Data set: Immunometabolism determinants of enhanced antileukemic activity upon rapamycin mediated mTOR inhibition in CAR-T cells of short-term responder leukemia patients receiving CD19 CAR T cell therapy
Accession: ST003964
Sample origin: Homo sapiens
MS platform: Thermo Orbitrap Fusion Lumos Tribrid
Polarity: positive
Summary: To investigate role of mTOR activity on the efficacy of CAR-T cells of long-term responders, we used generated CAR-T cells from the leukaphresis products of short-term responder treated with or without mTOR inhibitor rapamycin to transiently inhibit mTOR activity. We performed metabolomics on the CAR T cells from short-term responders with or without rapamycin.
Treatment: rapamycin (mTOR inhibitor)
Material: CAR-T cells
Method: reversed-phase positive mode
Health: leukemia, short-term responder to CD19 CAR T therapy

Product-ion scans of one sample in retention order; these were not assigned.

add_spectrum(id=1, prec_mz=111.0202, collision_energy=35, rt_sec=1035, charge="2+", peaks=[(42.034, 23), (43.018, 100), (50.464, 4), (55.018, 4), (55.054, 48), (67.652, 4), (68.075, 4), (77.038, 7), (83.049, 8), (83.085, 8), (87.004, 12), (88.004, 14), (88.503, 43), (91.054, 17), (93.070, 24), (95.049, 14), (97.010, 8), (97.508, 6), (100.018, 4), (102.709, 4), (113.963, 20), (114.405, 4), (115.964, 20), (116.962, 27), (134.972, 5), (146.932, 4), (146.939, 4), (178.284, 14)])

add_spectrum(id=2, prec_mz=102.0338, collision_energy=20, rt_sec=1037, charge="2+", peaks=[(41.038, 5), (42.034, 18), (43.018, 20), (43.054, 8), (44.013, 3), (44.021, 4), (56.965, 4), (58.504, 4), (60.044, 46), (61.028, 100), (61.039, 92), (61.048, 38), (70.012, 7), (74.060, 4), (74.096, 6), (79.018, 11), (85.028, 6), (88.023, 3)])

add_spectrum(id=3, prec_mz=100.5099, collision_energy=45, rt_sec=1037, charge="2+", peaks=[(42.034, 9), (43.018, 100), (58.029, 5), (59.060, 2), (60.044, 91)])

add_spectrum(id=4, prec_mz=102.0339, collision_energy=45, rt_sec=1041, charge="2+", peaks=[(41.038, 12), (42.034, 30), (43.018, 100), (43.054, 7), (44.013, 31), (44.021, 21), (44.049, 2), (46.029, 10), (46.065, 8), (56.049, 3), (56.965, 6), (57.070, 7), (58.065, 38), (58.504, 2), (60.044, 17), (61.028, 48), (61.039, 41), (61.048, 19), (67.510, 8), (72.081, 7), (74.060, 5), (74.096, 24)])

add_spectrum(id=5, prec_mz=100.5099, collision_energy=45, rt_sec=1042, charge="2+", peaks=[(42.034, 9), (43.018, 100), (58.029, 5), (60.044, 93)])

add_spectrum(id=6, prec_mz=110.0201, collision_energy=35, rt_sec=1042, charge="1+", peaks=[(42.034, 100), (55.042, 2), (55.934, 4), (65.992, 10), (68.057, 3), (68.994, 7), (71.940, 12), (72.937, 57), (74.997, 33), (77.999, 21), (84.003, 9), (87.004, 99), (90.947, 47), (96.009, 9), (99.948, 6), (107.911, 2), (107.961, 2)])

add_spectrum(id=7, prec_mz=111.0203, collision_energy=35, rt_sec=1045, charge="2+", peaks=[(42.034, 28), (43.018, 100), (55.018, 8), (55.054, 56), (63.052, 5), (69.033, 7), (69.070, 5), (72.937, 6), (81.070, 9), (83.049, 6), (83.085, 6), (87.004, 14), (87.506, 10), (88.004, 25), (88.503, 35), (91.054, 18), (93.070, 34), (95.049, 13), (97.009, 8), (113.963, 36), (114.964, 10), (114.967, 6), (115.964, 28), (116.962, 21), (116.972, 6), (131.974, 5), (133.974, 5), (157.341, 5)])

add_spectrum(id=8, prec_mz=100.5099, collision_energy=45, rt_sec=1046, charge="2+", peaks=[(42.034, 8), (43.018, 100), (58.029, 4), (60.044, 91)])

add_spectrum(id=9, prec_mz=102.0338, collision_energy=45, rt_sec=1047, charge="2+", peaks=[(41.038, 10), (42.034, 28), (43.018, 100), (43.054, 6), (44.013, 25), (44.021, 20), (44.049, 4), (46.029, 10), (46.065, 7), (56.049, 2), (56.965, 10), (57.070, 4), (58.065, 30), (58.504, 3), (60.044, 20), (61.028, 46), (61.039, 39), (61.047, 18), (67.510, 7), (72.080, 6), (74.060, 5), (74.096, 23), (76.515, 4), (149.597, 4), (149.606, 8), (149.617, 8), (149.627, 5), (149.636, 3)])

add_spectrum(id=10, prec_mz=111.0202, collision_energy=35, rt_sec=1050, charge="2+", peaks=[(42.034, 47), (43.018, 100), (55.018, 11), (55.054, 48), (69.070, 9), (72.937, 11), (77.999, 7), (79.054, 9), (79.497, 8), (81.070, 6), (83.049, 6), (83.085, 7), (87.004, 31), (87.505, 17), (88.004, 32), (88.503, 49), (90.947, 10), (91.054, 14), (93.070, 27), (95.049, 14), (97.009, 14), (113.963, 65), (114.964, 13), (114.967, 6), (115.964, 31), (116.962, 20), (131.974, 8), (133.974, 8)])

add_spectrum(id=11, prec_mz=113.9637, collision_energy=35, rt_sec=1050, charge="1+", peaks=[(40.987, 3), (42.034, 10), (58.998, 5), (62.024, 12), (71.029, 100), (73.047, 3), (80.034, 17), (82.014, 7), (91.001, 3), (91.057, 3), (100.024, 4)])

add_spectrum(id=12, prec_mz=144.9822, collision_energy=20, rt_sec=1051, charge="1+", peaks=[(62.929, 19), (72.009, 3), (81.014, 7), (103.955, 56), (104.008, 5), (121.966, 100), (122.019, 23), (131.961, 7), (144.982, 6)])

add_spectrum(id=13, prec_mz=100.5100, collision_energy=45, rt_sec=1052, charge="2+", peaks=[(42.034, 9), (43.018, 100), (58.029, 3), (59.060, 2), (60.044, 92)])

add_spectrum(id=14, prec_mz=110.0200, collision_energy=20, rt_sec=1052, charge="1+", peaks=[(42.034, 47), (77.999, 23), (87.004, 100), (96.009, 8)])

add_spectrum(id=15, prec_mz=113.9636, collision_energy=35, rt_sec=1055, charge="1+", peaks=[(40.987, 4), (42.034, 12), (58.998, 4), (62.024, 11), (71.029, 100), (73.047, 4), (80.034, 18), (82.014, 8), (91.001, 4), (91.057, 3), (100.024, 6)])

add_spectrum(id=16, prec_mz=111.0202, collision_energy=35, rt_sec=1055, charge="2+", peaks=[(42.034, 58), (43.018, 100), (55.018, 7), (55.054, 44), (69.033, 7), (69.070, 11), (72.937, 7), (79.498, 8), (83.049, 9), (83.085, 7), (87.004, 41), (87.505, 34), (88.004, 47), (88.503, 49), (90.947, 13), (91.054, 14), (93.070, 28), (95.049, 10), (97.009, 9), (113.963, 87), (114.964, 22), (114.967, 13), (115.964, 41), (116.962, 28), (116.972, 6), (131.974, 9), (133.974, 8), (134.972, 7)])

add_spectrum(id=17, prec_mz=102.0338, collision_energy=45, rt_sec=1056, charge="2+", peaks=[(41.038, 10), (42.034, 34), (43.018, 100), (43.054, 6), (44.013, 28), (44.021, 16), (44.049, 4), (46.029, 8), (46.065, 8), (56.049, 3), (56.965, 14), (57.070, 7), (58.065, 34), (58.504, 6), (60.044, 23), (61.028, 46), (61.039, 43), (61.048, 17), (67.510, 8), (72.081, 6), (74.096, 23), (76.515, 3), (85.028, 3), (149.598, 6), (149.608, 10), (149.618, 9), (149.628, 6), (149.636, 3)])

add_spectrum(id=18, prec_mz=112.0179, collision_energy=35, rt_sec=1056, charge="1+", peaks=[(42.034, 100), (43.018, 66), (44.021, 61), (75.088, 38), (89.002, 77), (100.011, 48)])

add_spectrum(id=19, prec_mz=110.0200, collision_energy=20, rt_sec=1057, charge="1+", peaks=[(42.034, 44), (77.999, 22), (87.004, 100), (96.009, 7)])

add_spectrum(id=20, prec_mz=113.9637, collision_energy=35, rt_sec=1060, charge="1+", peaks=[(40.987, 4), (42.034, 9), (58.998, 4), (62.024, 9), (71.029, 100), (73.047, 3), (80.034, 17), (82.014, 6), (91.057, 3), (100.024, 4)])

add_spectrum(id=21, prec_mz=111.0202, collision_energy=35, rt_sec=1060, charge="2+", peaks=[(42.034, 62), (43.018, 100), (55.018, 10), (55.054, 55), (69.033, 6), (69.070, 6), (72.937, 7), (77.999, 12), (83.049, 8), (83.085, 10), (87.004, 46), (87.505, 31), (88.004, 42), (88.503, 54), (90.947, 12), (91.054, 12), (93.070, 25), (95.049, 14), (96.009, 6), (97.009, 17), (98.512, 11), (113.963, 86), (114.964, 23), (114.967, 18), (115.964, 43), (116.962, 23), (131.974, 11), (133.974, 10)])

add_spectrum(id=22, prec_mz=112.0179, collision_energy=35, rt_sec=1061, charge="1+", peaks=[(42.034, 100), (43.018, 55), (70.958, 49), (95.024, 42)])

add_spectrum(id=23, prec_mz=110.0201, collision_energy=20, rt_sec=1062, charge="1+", peaks=[(42.034, 45), (77.998, 22), (87.004, 100), (96.009, 6)])

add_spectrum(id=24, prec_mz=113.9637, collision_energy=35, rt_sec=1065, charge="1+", peaks=[(40.987, 3), (42.034, 11), (58.998, 4), (62.024, 12), (71.029, 100), (72.937, 2), (73.047, 3), (80.034, 17), (82.014, 7), (91.001, 2), (91.057, 3), (100.024, 4)])

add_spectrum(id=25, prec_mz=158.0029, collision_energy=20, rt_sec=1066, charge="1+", peaks=[(50.076, 5), (55.934, 15), (70.029, 5), (78.997, 30), (83.103, 8), (96.960, 6), (97.007, 20), (102.091, 11), (106.992, 100), (114.971, 14), (125.002, 32)])

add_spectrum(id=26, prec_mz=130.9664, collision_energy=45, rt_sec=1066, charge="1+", peaks=[(42.034, 59), (55.934, 6), (57.935, 4), (67.935, 4), (72.937, 49), (77.999, 9), (85.007, 3), (87.004, 31), (88.004, 9), (90.947, 46), (97.009, 3), (98.961, 2), (99.948, 6), (108.958, 11), (113.963, 100), (115.964, 15), (116.972, 5)])

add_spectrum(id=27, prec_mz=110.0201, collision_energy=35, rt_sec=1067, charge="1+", peaks=[(42.034, 84), (55.934, 6), (65.992, 3), (68.995, 3), (71.940, 3), (72.937, 41), (74.997, 12), (77.999, 23), (84.003, 2), (87.004, 100), (90.947, 47), (96.009, 7), (99.948, 4)])

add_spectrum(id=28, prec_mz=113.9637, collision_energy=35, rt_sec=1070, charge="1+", peaks=[(40.987, 3), (42.034, 11), (58.998, 5), (62.024, 11), (71.029, 100), (72.937, 3), (73.047, 3), (80.034, 17), (82.014, 7), (91.001, 2), (91.057, 3), (100.024, 6)])

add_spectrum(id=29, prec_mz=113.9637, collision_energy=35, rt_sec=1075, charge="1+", peaks=[(40.987, 3), (42.034, 11), (58.998, 4), (62.024, 11), (71.029, 100), (72.937, 3), (73.047, 4), (80.034, 16), (82.014, 7), (91.001, 2), (91.057, 4), (100.024, 4)])

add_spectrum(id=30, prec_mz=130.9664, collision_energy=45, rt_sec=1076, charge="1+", peaks=[(42.034, 56), (55.934, 6), (57.935, 4), (67.935, 3), (72.937, 47), (77.999, 8), (85.007, 3), (87.004, 32), (88.004, 9), (90.947, 47), (98.961, 2), (99.948, 5), (108.958, 12), (113.963, 100), (115.964, 13), (116.972, 4)])

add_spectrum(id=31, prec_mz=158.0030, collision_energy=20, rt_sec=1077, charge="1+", peaks=[(40.966, 5), (44.000, 5), (55.934, 12), (57.905, 5), (67.011, 5), (68.031, 6), (74.891, 5), (77.998, 6), (78.997, 30), (96.961, 9), (97.007, 16), (102.091, 9), (106.992, 100), (114.971, 11), (125.002, 34), (147.037, 5), (148.193, 5), (155.070, 5)])

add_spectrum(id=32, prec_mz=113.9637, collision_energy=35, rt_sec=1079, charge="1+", peaks=[(40.987, 3), (42.034, 10), (58.998, 4), (62.024, 11), (71.029, 100), (72.937, 3), (73.047, 5), (80.034, 18), (82.013, 8), (91.057, 5), (100.024, 5)])

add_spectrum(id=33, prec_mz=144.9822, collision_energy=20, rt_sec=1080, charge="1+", peaks=[(62.929, 20), (72.009, 4), (81.014, 7), (90.019, 2), (103.955, 56), (104.008, 7), (121.966, 100), (122.019, 39), (131.961, 7), (144.982, 6)])

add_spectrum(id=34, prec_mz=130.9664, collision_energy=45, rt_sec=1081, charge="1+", peaks=[(42.034, 55), (55.934, 6), (57.935, 3), (67.935, 5), (72.937, 47), (77.999, 9), (85.007, 3), (87.004, 32), (88.004, 8), (90.947, 46), (97.009, 3), (98.961, 2), (99.948, 5), (108.958, 12), (113.963, 100), (115.964, 12), (116.972, 5)])

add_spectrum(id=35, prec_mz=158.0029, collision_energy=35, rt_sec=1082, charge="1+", peaks=[(55.934, 38), (57.070, 8), (60.986, 9), (65.932, 5), (68.920, 6), (72.937, 14), (75.935, 8), (78.997, 100), (86.957, 5), (97.007, 93), (106.992, 44), (125.002, 16)])

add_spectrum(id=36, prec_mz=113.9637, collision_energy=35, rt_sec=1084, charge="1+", peaks=[(40.987, 3), (42.034, 11), (58.998, 4), (62.024, 10), (71.029, 100), (72.937, 3), (73.047, 5), (80.034, 18), (82.014, 7), (90.947, 2), (91.057, 4), (100.024, 5)])

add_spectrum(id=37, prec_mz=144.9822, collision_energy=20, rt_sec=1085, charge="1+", peaks=[(62.929, 20), (72.009, 2), (81.014, 6), (103.955, 56), (104.008, 7), (121.966, 100), (122.019, 37), (131.961, 6), (144.982, 5)])

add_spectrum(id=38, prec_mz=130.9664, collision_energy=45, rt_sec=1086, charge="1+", peaks=[(42.034, 57), (55.934, 6), (57.935, 3), (67.935, 4), (72.937, 47), (77.999, 8), (85.007, 3), (87.004, 34), (88.004, 8), (90.947, 47), (97.009, 3), (98.961, 2), (99.948, 6), (108.958, 12), (113.963, 100), (115.964, 13), (116.972, 4)])

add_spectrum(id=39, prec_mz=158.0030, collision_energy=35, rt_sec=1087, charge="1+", peaks=[(40.061, 6), (55.934, 32), (60.986, 14), (63.002, 8), (72.937, 14), (78.997, 100), (97.007, 76), (103.122, 6), (106.992, 28), (123.846, 6), (125.002, 11)])

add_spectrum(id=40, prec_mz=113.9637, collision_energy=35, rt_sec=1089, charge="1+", peaks=[(40.987, 4), (42.034, 12), (58.998, 5), (62.024, 14), (71.029, 100), (72.937, 5), (73.047, 5), (80.034, 16), (82.014, 9), (90.947, 3), (91.057, 5), (100.024, 6)])

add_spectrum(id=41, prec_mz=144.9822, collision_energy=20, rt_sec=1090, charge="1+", peaks=[(62.929, 17), (81.014, 5), (103.955, 56), (104.008, 7), (121.966, 100), (122.019, 33), (131.961, 7), (144.982, 5)])

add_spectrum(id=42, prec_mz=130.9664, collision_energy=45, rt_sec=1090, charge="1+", peaks=[(42.034, 55), (55.934, 6), (57.935, 3), (67.935, 4), (72.937, 48), (77.999, 7), (87.004, 31), (88.004, 8), (90.947, 47), (97.009, 2), (98.961, 2), (99.948, 5), (108.958, 12), (113.963, 100), (115.964, 14), (116.972, 5)])

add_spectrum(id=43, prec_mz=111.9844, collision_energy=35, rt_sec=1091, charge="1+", peaks=[(42.034, 100), (43.018, 64), (55.054, 34), (55.934, 54), (70.958, 58), (89.002, 85), (95.060, 41), (98.007, 35)])

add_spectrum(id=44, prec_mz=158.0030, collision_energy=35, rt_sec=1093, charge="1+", peaks=[(46.029, 9), (55.934, 42), (60.986, 20), (63.002, 11), (72.937, 18), (74.937, 10), (75.012, 6), (78.997, 100), (89.939, 7), (97.007, 76), (106.992, 49), (125.002, 20)])

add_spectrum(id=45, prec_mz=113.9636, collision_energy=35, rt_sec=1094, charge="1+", peaks=[(40.987, 4), (42.034, 11), (58.998, 4), (62.024, 8), (71.029, 100), (72.937, 6), (73.047, 5), (80.034, 18), (82.013, 7), (90.947, 2), (91.057, 5), (100.024, 5)])

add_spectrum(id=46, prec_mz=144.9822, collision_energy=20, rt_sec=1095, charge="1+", peaks=[(62.929, 19), (72.009, 2), (81.014, 5), (103.955, 54), (104.008, 6), (121.966, 100), (122.019, 34), (131.961, 6), (144.982, 5)])

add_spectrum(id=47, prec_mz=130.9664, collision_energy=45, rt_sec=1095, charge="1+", peaks=[(42.034, 57), (55.934, 6), (57.935, 3), (67.935, 3), (72.937, 47), (77.998, 6), (87.004, 34), (88.004, 7), (90.947, 47), (97.009, 2), (98.961, 2), (99.948, 6), (108.958, 11), (113.963, 100), (115.964, 14), (116.972, 5)])

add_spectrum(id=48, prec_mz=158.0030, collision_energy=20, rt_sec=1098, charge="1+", peaks=[(45.984, 4), (55.934, 13), (60.026, 4), (78.997, 21), (89.940, 4), (96.961, 10), (97.007, 13), (99.885, 4), (102.091, 4), (106.992, 100), (107.147, 4), (110.943, 4), (114.971, 16), (125.002, 29), (130.008, 4), (133.838, 4), (135.945, 4), (136.022, 4), (146.811, 4)])

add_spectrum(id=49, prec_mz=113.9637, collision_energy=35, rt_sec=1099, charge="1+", peaks=[(40.987, 3), (42.034, 10), (58.998, 4), (62.024, 10), (71.029, 100), (72.937, 6), (73.047, 4), (80.034, 16), (82.014, 7), (90.947, 3), (91.057, 4), (100.024, 4)])

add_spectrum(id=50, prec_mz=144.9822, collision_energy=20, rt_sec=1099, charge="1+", peaks=[(62.929, 17), (81.014, 4), (103.955, 50), (104.008, 7), (121.966, 100), (122.019, 37), (131.961, 6), (144.982, 5)])

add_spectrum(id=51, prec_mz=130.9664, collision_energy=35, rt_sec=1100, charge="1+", peaks=[(42.034, 57), (72.937, 9), (77.999, 20), (85.007, 3), (87.004, 87), (88.004, 21), (90.947, 10), (96.009, 5), (97.009, 5), (108.958, 3), (113.963, 100), (115.964, 10)])
